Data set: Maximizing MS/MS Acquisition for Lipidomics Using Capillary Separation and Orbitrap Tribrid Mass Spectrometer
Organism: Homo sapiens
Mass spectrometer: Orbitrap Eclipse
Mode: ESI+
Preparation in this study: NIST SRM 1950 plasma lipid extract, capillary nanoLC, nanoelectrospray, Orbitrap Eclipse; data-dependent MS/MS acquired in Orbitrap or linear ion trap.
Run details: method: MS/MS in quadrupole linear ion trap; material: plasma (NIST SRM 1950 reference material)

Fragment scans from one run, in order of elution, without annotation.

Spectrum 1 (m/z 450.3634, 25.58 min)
very strong, above 70% of base peak at m/z 141.0960.
strong, 30-70% at m/z 394.1390 149.0511.
medium, 10-30% at m/z 85.1081 56.9360 355.0051 338.4040 134.9010 102.0830 336.9781 284.9900 433.2991 119.1081 93.0310.

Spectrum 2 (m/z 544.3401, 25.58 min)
very strong, above 70% of base peak at m/z 184.0630.
strong, 30-70% at m/z 104.1050.
medium, 10-30% at m/z 526.3610.
weak, below 10% at m/z 355.2300 485.2280 383.3470 86.0860 432.3860 527.5080 527.1801.

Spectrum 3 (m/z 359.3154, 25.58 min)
very strong, above 70% of base peak at m/z 99.0490.
strong, 30-70% at m/z 99.9621.
medium, 10-30% at m/z 341.2261 56.9800 95.1191 70.9980.
weak, below 10% at m/z 177.0650 72.9480 54.9540 80.9040 108.9840 69.0050 269.8940 85.0561.

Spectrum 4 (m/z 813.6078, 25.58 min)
very strong, above 70% of base peak at m/z 184.0540.
strong, 30-70% at m/z 185.0560.
medium, 10-30% at m/z 186.0681.
weak, below 10% at m/z 187.1110 125.0191.

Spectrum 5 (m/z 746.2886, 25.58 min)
very strong, above 70% of base peak at m/z 184.0300.
strong, 30-70% at m/z 287.2631.
medium, 10-30% at m/z 286.2650 185.0511.
weak, below 10% at m/z 623.5230 86.0480 146.9700 601.6040.

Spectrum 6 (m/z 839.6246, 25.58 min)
very strong, above 70% of base peak at m/z 184.0650.
strong, 30-70% at m/z 185.1080.
medium, 10-30% at m/z 186.1131.
weak, below 10% at m/z 86.1120 187.1140.

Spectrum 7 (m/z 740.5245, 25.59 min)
very strong, above 70% of base peak at m/z 184.0580.
medium, 10-30% at m/z 599.5181 185.1151 681.4620 186.1000.
weak, below 10% at m/z 313.1300 535.5640 557.4860 146.9921 71.0881 85.0900.

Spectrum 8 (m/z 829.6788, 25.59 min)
very strong, above 70% of base peak at m/z 647.5690.
strong, 30-70% at m/z 184.0611.
medium, 10-30% at m/z 771.5391 147.0060 86.1060 625.5240.
weak, below 10% at m/z 185.0770 570.5341.

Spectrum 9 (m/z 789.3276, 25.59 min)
very strong, above 70% of base peak at m/z 731.5400 184.0450.
strong, 30-70% at m/z 607.5580.
medium, 10-30% at m/z 86.1030 147.0011 585.5311.
weak, below 10% at m/z 71.0760 649.5280 732.2640 184.9470.

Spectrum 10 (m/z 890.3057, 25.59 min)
very strong, above 70% of base peak at m/z 630.7580.
strong, 30-70% at m/z 630.4320 589.8231 828.4050.
medium, 10-30% at m/z 184.0710 83.0100 590.2150 649.6111 629.6080 97.0581 832.4700 342.2530 95.1191 184.9320.

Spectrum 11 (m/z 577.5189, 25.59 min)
very strong, above 70% of base peak at m/z 95.1181.
strong, 30-70% at m/z 109.0471 81.0590 83.0530 71.0110 265.2130 67.0251 123.1300 85.0031 239.2310 69.0590.
medium, 10-30% at m/z 135.1671 149.0920 137.0521.

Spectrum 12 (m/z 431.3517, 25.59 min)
very strong, above 70% of base peak at m/z 167.0461 431.3541.
strong, 30-70% at m/z 360.9940 165.0220.
medium, 10-30% at m/z 95.0761 361.3820 56.9570 71.0330 123.1511 221.0791 90.9901 150.9501 193.0560 73.0360.

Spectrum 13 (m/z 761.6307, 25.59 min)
very strong, above 70% of base peak at m/z 184.0491.
strong, 30-70% at m/z 185.0650.
medium, 10-30% at m/z 186.0491.
weak, below 10% at m/z 86.1230 187.0401.

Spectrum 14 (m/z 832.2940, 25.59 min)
very strong, above 70% of base peak at m/z 650.5980 184.0380.
strong, 30-70% at m/z 774.5220 146.9070.
medium, 10-30% at m/z 628.5961 649.5590.
weak, below 10% at m/z 184.9931 355.1241 773.6270 356.0731 627.5370 492.2291 358.9610.

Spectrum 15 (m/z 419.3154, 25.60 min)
very strong, above 70% of base peak at m/z 171.1920.
strong, 30-70% at m/z 172.0470 149.0381 71.0770 85.1210 57.0280.
medium, 10-30% at m/z 150.0321 151.0190 72.0730 403.3260 95.1240 123.0780 109.0690.
weak, below 10% at m/z 143.0471.

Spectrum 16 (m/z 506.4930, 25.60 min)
very strong, above 70% of base peak at m/z 251.2450 250.2760.
medium, 10-30% at m/z 489.4191 269.0510 268.2480 97.0750 411.0300 93.0820 451.3870 85.0060 264.2731 239.1930.
weak, below 10% at m/z 395.0701 95.0490.

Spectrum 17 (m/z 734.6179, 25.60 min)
very strong, above 70% of base peak at m/z 184.0381.
medium, 10-30% at m/z 185.0461 186.0231.
weak, below 10% at m/z 734.6281 85.9970.

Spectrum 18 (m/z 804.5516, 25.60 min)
very strong, above 70% of base peak at m/z 621.5750.
strong, 30-70% at m/z 184.0480 745.5690.
medium, 10-30% at m/z 147.0410 86.0641.
weak, below 10% at m/z 599.5071 313.2851 489.3230 314.3320.

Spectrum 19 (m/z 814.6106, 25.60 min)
very strong, above 70% of base peak at m/z 184.0441.
strong, 30-70% at m/z 184.9991 186.0530.
medium, 10-30% at m/z 755.5811 631.5170.
weak, below 10% at m/z 146.9321 187.1200 124.9970.

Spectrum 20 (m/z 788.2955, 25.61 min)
very strong, above 70% of base peak at m/z 184.0920.
strong, 30-70% at m/z 729.5231 185.0630 186.1301.
medium, 10-30% at m/z 605.5590 146.9310 86.0310.
weak, below 10% at m/z 187.1241 95.0780 267.1820 81.0281 310.3490 647.4650 279.3360.

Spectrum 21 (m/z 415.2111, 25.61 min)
very strong, above 70% of base peak at m/z 119.1301.
strong, 30-70% at m/z 120.1170.
medium, 10-30% at m/z 345.8950.
weak, below 10% at m/z 72.9481 111.0381 91.1010 129.0231 150.9990 216.1841 202.0370 134.9450 133.0700 71.1011 345.2080.

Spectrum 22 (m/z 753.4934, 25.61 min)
very strong, above 70% of base peak at m/z 183.8900.
weak, below 10% at m/z 482.4080 570.6760 511.4531 464.3770.

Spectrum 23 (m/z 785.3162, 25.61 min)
very strong, above 70% of base peak at m/z 183.9720.
strong, 30-70% at m/z 184.9750.

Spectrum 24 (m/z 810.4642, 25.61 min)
very strong, above 70% of base peak at m/z 183.7860.
strong, 30-70% at m/z 86.9040.
medium, 10-30% at m/z 87.8761.
weak, below 10% at m/z 522.3930 504.3911 528.3651 627.5840 127.1510 185.8870 106.1021.

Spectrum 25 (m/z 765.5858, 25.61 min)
very strong, above 70% of base peak at m/z 582.6120 624.5031 706.5601.
strong, 30-70% at m/z 184.1330.
medium, 10-30% at m/z 287.2471 86.1030 164.0530.
weak, below 10% at m/z 194.9871 184.9731 722.5461 146.9651 288.2490 707.1490 706.2191.

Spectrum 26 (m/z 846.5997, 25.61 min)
very strong, above 70% of base peak at m/z 184.1040.
medium, 10-30% at m/z 86.0971 789.5491.
weak, below 10% at m/z 665.5800 162.9751 124.9910 571.5820 597.5640 721.5910 780.6210.

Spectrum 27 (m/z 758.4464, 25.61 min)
very strong, above 70% of base peak at m/z 183.9100.
medium, 10-30% at m/z 88.0100.
weak, below 10% at m/z 496.4000 104.8470 575.5940 502.3890 478.3451.

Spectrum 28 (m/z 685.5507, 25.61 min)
very strong, above 70% of base peak at m/z 570.6450.
strong, 30-70% at m/z 184.0570.
weak, below 10% at m/z 225.0730 358.9940 264.1610 354.9120 86.0490 272.3090 137.1521 360.0580 355.9460 429.9780 429.2551 502.4490.

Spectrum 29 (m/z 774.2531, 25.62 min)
very strong, above 70% of base peak at m/z 592.5911.
strong, 30-70% at m/z 716.6060 146.9200 570.6171.
medium, 10-30% at m/z 86.0940 184.1030.
weak, below 10% at m/z 386.3410 385.3090 474.3351 185.0410 355.9540 186.1210 390.3000 509.8370.

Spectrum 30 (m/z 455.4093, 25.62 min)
very strong, above 70% of base peak at m/z 110.9990 128.9790.
strong, 30-70% at m/z 100.9900.
medium, 10-30% at m/z 231.1030 147.0740 82.9701.
weak, below 10% at m/z 70.9980 399.1530 54.9561 85.0681 437.3170 343.2100 167.0030 109.1150.

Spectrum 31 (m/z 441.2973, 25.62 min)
very strong, above 70% of base peak at m/z 99.0441.
medium, 10-30% at m/z 352.0710 159.0361.
weak, below 10% at m/z 381.2231 181.1200 385.2131 95.0740 120.9381 83.1060 123.0971 315.3490 423.1521 56.9170 68.9880.

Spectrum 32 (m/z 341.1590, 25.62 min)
very strong, above 70% of base peak at m/z 91.0220 98.9861.
strong, 30-70% at m/z 73.0000.
medium, 10-30% at m/z 324.9250 55.0510 56.9680.
weak, below 10% at m/z 81.0380 70.9610 95.1080 96.9770 83.0100 69.0640 85.0790 285.2490.

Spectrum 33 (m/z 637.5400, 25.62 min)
very strong, above 70% of base peak at m/z 582.2441.
strong, 30-70% at m/z 356.2361 438.4691 184.1080 265.3070 578.6561 355.4250 95.0891.
medium, 10-30% at m/z 582.7570 85.1040 83.0061 381.3690 567.5090 382.3510.

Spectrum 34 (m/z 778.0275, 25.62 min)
very strong, above 70% of base peak at m/z 183.8710 594.4720 594.7730 146.8430 593.7200.
strong, 30-70% at m/z 718.4111 544.9240 184.2290 572.6641 513.0010 142.1640 86.1081 428.8871 718.0750.

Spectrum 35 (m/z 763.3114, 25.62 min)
very strong, above 70% of base peak at m/z 286.3361.
medium, 10-30% at m/z 746.3130 183.9991.
weak, below 10% at m/z 186.0271 184.9570 187.0370.

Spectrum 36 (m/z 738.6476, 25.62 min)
very strong, above 70% of base peak at m/z 184.1100.
strong, 30-70% at m/z 681.5100.
medium, 10-30% at m/z 185.0840 599.5630 535.5120.
weak, below 10% at m/z 313.3100 186.0941 86.0910 557.5170 146.8761 71.0030 85.0981.

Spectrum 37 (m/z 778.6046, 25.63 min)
very strong, above 70% of base peak at m/z 184.1221.
medium, 10-30% at m/z 595.5900 86.0571 146.9440.
weak, below 10% at m/z 719.5831 573.6020 637.5970 571.6221 594.5660 208.0141 184.8001 142.0660 124.9670.

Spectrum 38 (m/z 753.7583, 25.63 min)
very strong, above 70% of base peak at m/z 183.8650.
medium, 10-30% at m/z 183.2310.
weak, below 10% at m/z 482.3690 570.6591 511.4280 464.3460 125.9340.

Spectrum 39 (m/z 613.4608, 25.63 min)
very strong, above 70% of base peak at m/z 501.3690.
strong, 30-70% at m/z 557.3860.
medium, 10-30% at m/z 327.2501 445.2960.
weak, below 10% at m/z 95.0170 119.1140 81.0220 97.0400 356.9800 83.0820 92.9480 85.1000 502.0540 104.9481.

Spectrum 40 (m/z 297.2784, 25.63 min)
very strong, above 70% of base peak at m/z 227.0170.
strong, 30-70% at m/z 225.0610 54.9081 56.9780.
medium, 10-30% at m/z 72.9771 282.9831 281.0150 81.0891 69.0650 91.1241 133.1130 97.0690 71.0030 225.8890.

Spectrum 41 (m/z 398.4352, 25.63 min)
very strong, above 70% of base peak at m/z 370.7240.
strong, 30-70% at m/z 56.8941 71.0530 356.9160 354.7450.
medium, 10-30% at m/z 85.0311 97.0881 381.3950 81.0631 357.3750 100.0950 67.0420 149.0630 142.9540.

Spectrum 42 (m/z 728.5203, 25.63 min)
very strong, above 70% of base peak at m/z 184.0300.
medium, 10-30% at m/z 545.4220 669.4970.
weak, below 10% at m/z 86.0820 286.2650 184.9871 668.5150 565.5510 146.9391 471.1000 473.3870 672.3130 551.9731 545.8860.

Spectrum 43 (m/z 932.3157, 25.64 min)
very strong, above 70% of base peak at m/z 87.0611.
medium, 10-30% at m/z 290.0981 86.0841 487.2190 461.5160 829.2480 88.0881.
weak, below 10% at m/z 326.7071 363.8760 628.3980 551.9770 183.9430 461.1350 810.4471.

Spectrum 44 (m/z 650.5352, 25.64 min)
very strong, above 70% of base peak at m/z 650.5411 339.3560.
strong, 30-70% at m/z 184.0030.
weak, below 10% at m/z 217.1000 97.1250 95.0280 338.9301 615.3940 538.4041 109.1330 68.9650 123.1310 219.1580 337.2050.

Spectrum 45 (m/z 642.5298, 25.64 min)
very strong, above 70% of base peak at m/z 398.2760 496.2980 429.3571 162.0100.
strong, 30-70% at m/z 602.8201 495.5010 397.3540 370.3680 600.3561 426.5030 625.5670 123.0890 513.3441 426.1480.

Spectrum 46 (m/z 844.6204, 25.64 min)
very strong, above 70% of base peak at m/z 184.0551.
medium, 10-30% at m/z 184.9950 663.3730.
weak, below 10% at m/z 86.0141 787.4890 186.0941 264.3310 239.0420 124.8930.

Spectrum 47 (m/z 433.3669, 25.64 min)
very strong, above 70% of base peak at m/z 119.0971 71.0770.
strong, 30-70% at m/z 149.0430 85.1140 57.0400 135.0300 167.0341.
medium, 10-30% at m/z 151.0170 141.0530 135.9570 69.0190 123.0601 377.0750 97.0590.

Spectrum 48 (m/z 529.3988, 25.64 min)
very strong, above 70% of base peak at m/z 102.1210.
strong, 30-70% at m/z 184.0231 86.0360 472.3940.
medium, 10-30% at m/z 469.1050 104.0820 85.0730 133.1260 510.2690.
weak, below 10% at m/z 71.0350 163.0071 87.1050 311.1530 124.9630.

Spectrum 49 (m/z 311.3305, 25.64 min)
very strong, above 70% of base peak at m/z 240.0780 222.0550.
strong, 30-70% at m/z 56.9830 239.1810 225.1201 221.0840 226.0080 249.0740.
medium, 10-30% at m/z 91.0200 267.1170 111.0230 73.0011 95.0710 68.9830.

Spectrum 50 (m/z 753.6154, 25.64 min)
very strong, above 70% of base peak at m/z 183.9740.
weak, below 10% at m/z 483.3290.

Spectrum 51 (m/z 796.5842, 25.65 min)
very strong, above 70% of base peak at m/z 184.0450.
medium, 10-30% at m/z 185.0170 186.0780.
weak, below 10% at m/z 86.0921 187.1170.

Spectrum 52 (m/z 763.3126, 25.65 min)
very strong, above 70% of base peak at m/z 623.5870 184.0101 287.2721.
strong, 30-70% at m/z 286.3530 747.3331.
medium, 10-30% at m/z 164.0100 705.4250 601.5281 721.5630.
weak, below 10% at m/z 147.0000 194.8681 86.0881 121.0620 81.0920.

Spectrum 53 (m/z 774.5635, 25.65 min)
very strong, above 70% of base peak at m/z 184.0480.
medium, 10-30% at m/z 185.0730 385.2271 186.0981.
weak, below 10% at m/z 390.3290 86.0701 591.5690 146.9270 569.5820 292.2900 95.0721 125.0410 715.5200.

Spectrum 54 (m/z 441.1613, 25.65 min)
very strong, above 70% of base peak at m/z 99.1031.
strong, 30-70% at m/z 352.1540.
medium, 10-30% at m/z 158.9860.
weak, below 10% at m/z 181.1040 381.2171 95.0480 153.0460 57.0360 370.7451 215.0871 97.1361 121.1151 357.1470 80.9190.

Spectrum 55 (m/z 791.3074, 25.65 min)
very strong, above 70% of base peak at m/z 732.5830.
strong, 30-70% at m/z 608.6071.
medium, 10-30% at m/z 146.9561 86.0601 586.6240.
weak, below 10% at m/z 731.5731 607.5760 184.0621 85.1021 70.9831.

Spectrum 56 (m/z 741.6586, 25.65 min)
very strong, above 70% of base peak at m/z 184.0571.
strong, 30-70% at m/z 600.5600 682.5291 185.0690.
medium, 10-30% at m/z 186.0480 536.7120 86.1100 313.3260 314.2910 146.9001.
weak, below 10% at m/z 558.5570 681.7401 85.0061 682.1301.

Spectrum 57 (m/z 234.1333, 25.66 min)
very strong, above 70% of base peak at m/z 173.0060 217.0700 155.0660.
strong, 30-70% at m/z 111.0390.
medium, 10-30% at m/z 44.9410 89.0830 199.0441 83.0550 101.0851 128.9091.
weak, below 10% at m/z 70.9920 99.0050 57.0070 215.9511.

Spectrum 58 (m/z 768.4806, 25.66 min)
very strong, above 70% of base peak at m/z 183.7980.
medium, 10-30% at m/z 183.1620 482.3690.
weak, below 10% at m/z 98.9970 104.9170 99.9480 585.6151.

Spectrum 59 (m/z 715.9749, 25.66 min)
very strong, above 70% of base peak at m/z 510.9410 426.7260 384.7690.
strong, 30-70% at m/z 468.8230 606.1370 578.9390 356.8020 441.7480 399.6870 514.7870.
medium, 10-30% at m/z 483.8690 542.8730 184.0571 575.5140.

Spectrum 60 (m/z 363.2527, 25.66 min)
very strong, above 70% of base peak at m/z 149.0121.
strong, 30-70% at m/z 56.8890 250.9801.
weak, below 10% at m/z 81.0480 307.0251 71.0330 313.2841 97.0480 345.2980 109.0610 102.0810 85.1040 143.1191 202.2370.

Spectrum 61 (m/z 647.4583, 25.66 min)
very strong, above 70% of base peak at m/z 647.4670 535.3671 591.4360.
strong, 30-70% at m/z 479.2501.
weak, below 10% at m/z 423.2420 184.0011 349.2180 591.0211 385.1340 593.1561 536.2640 591.9110 401.4101.

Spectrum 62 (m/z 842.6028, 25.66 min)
very strong, above 70% of base peak at m/z 783.5731.
strong, 30-70% at m/z 659.6390 184.0370 146.9970.
medium, 10-30% at m/z 86.1221 637.6810 82.9110 97.1210.
weak, below 10% at m/z 71.0780 262.2621 502.3801 586.2340 662.5240 111.0740.

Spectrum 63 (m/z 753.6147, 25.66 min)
very strong, above 70% of base peak at m/z 184.1360.
strong, 30-70% at m/z 185.0160.
medium, 10-30% at m/z 186.0580.
weak, below 10% at m/z 570.6090 125.1441.

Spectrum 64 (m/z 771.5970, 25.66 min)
very strong, above 70% of base peak at m/z 184.1301.
strong, 30-70% at m/z 185.0140 186.0190.
weak, below 10% at m/z 187.0551 125.1101.

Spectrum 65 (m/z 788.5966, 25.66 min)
very strong, above 70% of base peak at m/z 184.0800.
strong, 30-70% at m/z 185.1080 186.0480.
medium, 10-30% at m/z 729.5300 86.0910.
weak, below 10% at m/z 146.9610 605.5270 187.1100 647.5330 522.0290 95.0840 109.0601 267.2340 71.0510.

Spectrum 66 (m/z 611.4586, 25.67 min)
very strong, above 70% of base peak at m/z 555.4561.
strong, 30-70% at m/z 499.3351.
medium, 10-30% at m/z 97.0711 83.0860 71.0380 69.0051 85.0820 356.0351.
weak, below 10% at m/z 95.0850 355.1241 81.0561 72.0900 109.0950 66.9490.

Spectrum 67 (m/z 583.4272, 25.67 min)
very strong, above 70% of base peak at m/z 527.3410 471.3190.
weak, below 10% at m/z 415.3160 279.3160 123.0770 95.1190 102.0570 109.1131 135.1260 82.9680 565.5460 341.1510 216.0540 69.0471.

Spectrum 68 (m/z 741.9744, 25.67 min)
very strong, above 70% of base peak at m/z 184.0921.
strong, 30-70% at m/z 601.6541.
medium, 10-30% at m/z 185.0150.
weak, below 10% at m/z 186.0210 86.0780 509.9221 94.9980 81.0950 523.9250 537.0280 187.1880 467.8490 619.0190 494.9470.

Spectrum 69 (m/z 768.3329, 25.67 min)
very strong, above 70% of base peak at m/z 183.9370.
medium, 10-30% at m/z 482.4320.
weak, below 10% at m/z 98.9710 97.8660 585.6011 97.1350.

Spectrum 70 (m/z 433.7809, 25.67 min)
very strong, above 70% of base peak at m/z 202.0820 98.9680.
strong, 30-70% at m/z 183.9551 384.8040 215.9420 285.1960 334.8351.
medium, 10-30% at m/z 208.8661 284.3061 266.2870 102.1151 317.8390 84.0620 346.0990.

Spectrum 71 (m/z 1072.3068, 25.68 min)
very strong, above 70% of base peak at m/z 355.1111 356.0210.
strong, 30-70% at m/z 299.0461 358.9620 285.0520.
medium, 10-30% at m/z 167.0520 428.9320 359.7820 223.0050 359.3290 285.9590 360.1250 225.0560 300.0250.

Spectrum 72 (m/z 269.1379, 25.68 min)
very strong, above 70% of base peak at m/z 99.0360.
strong, 30-70% at m/z 100.0311.
medium, 10-30% at m/z 56.9340 54.9281 158.0400 71.0510 55.8971.
weak, below 10% at m/z 80.9490 200.0750 85.0610 98.0921 210.0440 83.0470 228.1410.

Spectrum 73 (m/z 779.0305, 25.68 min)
very strong, above 70% of base peak at m/z 184.0891.
strong, 30-70% at m/z 514.0660 545.8940.
medium, 10-30% at m/z 581.8410 428.8230 146.9530 517.9310 471.9690 718.9320 621.3440 402.6630 386.9580 608.8141 298.8020.

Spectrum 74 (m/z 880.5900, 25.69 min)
very strong, above 70% of base peak at m/z 184.1630.
strong, 30-70% at m/z 603.6280 305.9731.
medium, 10-30% at m/z 697.4110 86.0170 306.3450 821.2990 538.7620 611.3870 821.7350 604.1450 225.2841 537.3951.
weak, below 10% at m/z 415.9000.

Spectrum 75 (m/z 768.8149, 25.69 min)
very strong, above 70% of base peak at m/z 86.9460 482.4050 182.9200.
strong, 30-70% at m/z 125.8860 105.0840 99.9460 106.8600.
medium, 10-30% at m/z 127.8440 105.9610 126.8330 98.9360 95.9081 98.1090 85.9640.

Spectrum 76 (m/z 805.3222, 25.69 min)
very strong, above 70% of base peak at m/z 184.0710 622.5370.
medium, 10-30% at m/z 746.5081 86.0381 146.9910 185.0970.
weak, below 10% at m/z 621.5200 522.1670 600.6030 478.3581 267.2031 490.2330 521.2120 87.0790.

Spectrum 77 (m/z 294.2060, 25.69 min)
very strong, above 70% of base peak at m/z 221.0291.
strong, 30-70% at m/z 161.0190.
medium, 10-30% at m/z 203.0870 164.9720 56.9331 123.0100 179.1120.
weak, below 10% at m/z 175.0650 156.9531 171.0160 124.0231 248.1921 252.1560 102.1040.

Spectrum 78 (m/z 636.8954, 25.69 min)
very strong, above 70% of base peak at m/z 581.3021 470.7680 538.9420 83.0221 512.8930 97.1280.
strong, 30-70% at m/z 555.0920 356.7540 442.8230 401.1091 68.9900 429.0511 80.9970 386.7220.

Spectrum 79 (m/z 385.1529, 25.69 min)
very strong, above 70% of base peak at m/z 227.0130.
strong, 30-70% at m/z 225.0760 241.1340 226.0180 223.0940.
medium, 10-30% at m/z 245.8331 149.0220 166.9850 301.0100 161.9450 73.0411 220.9800 239.1490 299.1290.

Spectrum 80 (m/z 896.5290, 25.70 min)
very strong, above 70% of base peak at m/z 490.3370.
strong, 30-70% at m/z 241.9621 286.0730.
medium, 10-30% at m/z 183.9910 464.4230 259.9871.
weak, below 10% at m/z 97.0480 505.3501 282.0341 407.1520 502.7140 532.3340 852.6541 307.2770.

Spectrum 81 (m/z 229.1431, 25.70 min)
very strong, above 70% of base peak at m/z 99.9520 57.0090.
strong, 30-70% at m/z 195.0001 212.0350 100.9930 184.0101 114.1281.
medium, 10-30% at m/z 156.0580 70.0370 116.1461 113.0500 147.9970 188.1481 54.9690.

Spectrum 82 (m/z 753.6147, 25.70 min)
very strong, above 70% of base peak at m/z 610.5450.
strong, 30-70% at m/z 184.0320.
medium, 10-30% at m/z 71.0500 85.0471.
weak, below 10% at m/z 86.0971 609.5941 355.2841 72.0811 354.2470 751.6030 95.0560.

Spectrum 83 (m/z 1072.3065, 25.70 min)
very strong, above 70% of base peak at m/z 358.9970 355.0440 285.0290 357.0140 356.0530 359.9561.
strong, 30-70% at m/z 298.9900 360.9710 286.0460 225.1090.
medium, 10-30% at m/z 167.0051 299.9730 148.9731 431.1451.

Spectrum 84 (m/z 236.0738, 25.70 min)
very strong, above 70% of base peak at m/z 219.0320.
strong, 30-70% at m/z 140.9050 95.0500 180.0680 56.9750.
medium, 10-30% at m/z 179.1400 57.9960 102.0050.
weak, below 10% at m/z 77.0281 105.0831 55.9360 59.0390 80.9721 124.1351.

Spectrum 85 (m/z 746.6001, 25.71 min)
very strong, above 70% of base peak at m/z 184.0361.
medium, 10-30% at m/z 185.0820 287.2891.
weak, below 10% at m/z 286.2591 623.5621 86.0651 146.9820.

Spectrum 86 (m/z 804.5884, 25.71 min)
very strong, above 70% of base peak at m/z 184.0370.
strong, 30-70% at m/z 621.5341.
medium, 10-30% at m/z 745.5001 86.0731.
weak, below 10% at m/z 146.9520 599.5521 313.3891 124.9630.

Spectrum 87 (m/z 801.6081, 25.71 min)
very strong, above 70% of base peak at m/z 184.1040.
medium, 10-30% at m/z 185.0410 186.0700.
weak, below 10% at m/z 386.3040 86.0581 385.2130 416.2831 124.9891 187.0340.

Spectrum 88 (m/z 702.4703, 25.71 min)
very strong, above 70% of base peak at m/z 184.1140.
strong, 30-70% at m/z 522.6331.
medium, 10-30% at m/z 185.1200.
weak, below 10% at m/z 540.4941 256.2660 86.0640 504.4371 358.9830.

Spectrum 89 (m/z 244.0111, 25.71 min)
very strong, above 70% of base peak at m/z 54.8960 83.0370.
medium, 10-30% at m/z 159.9610 72.9221.
weak, below 10% at m/z 215.9551 141.1040 113.9881 188.0450 111.9810 56.9840 95.1130 57.9260 132.0070 170.0031.

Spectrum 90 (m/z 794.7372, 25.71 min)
very strong, above 70% of base peak at m/z 183.9010.
strong, 30-70% at m/z 87.0950.
medium, 10-30% at m/z 508.4450 125.8540.
weak, below 10% at m/z 611.5660 95.8690 97.1060 185.9120 482.4240 490.4370.

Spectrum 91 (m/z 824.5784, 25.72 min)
very strong, above 70% of base peak at m/z 184.0600.
medium, 10-30% at m/z 185.0650 186.1060.
weak, below 10% at m/z 86.0511 187.1921 188.1671 125.0430 279.2341.
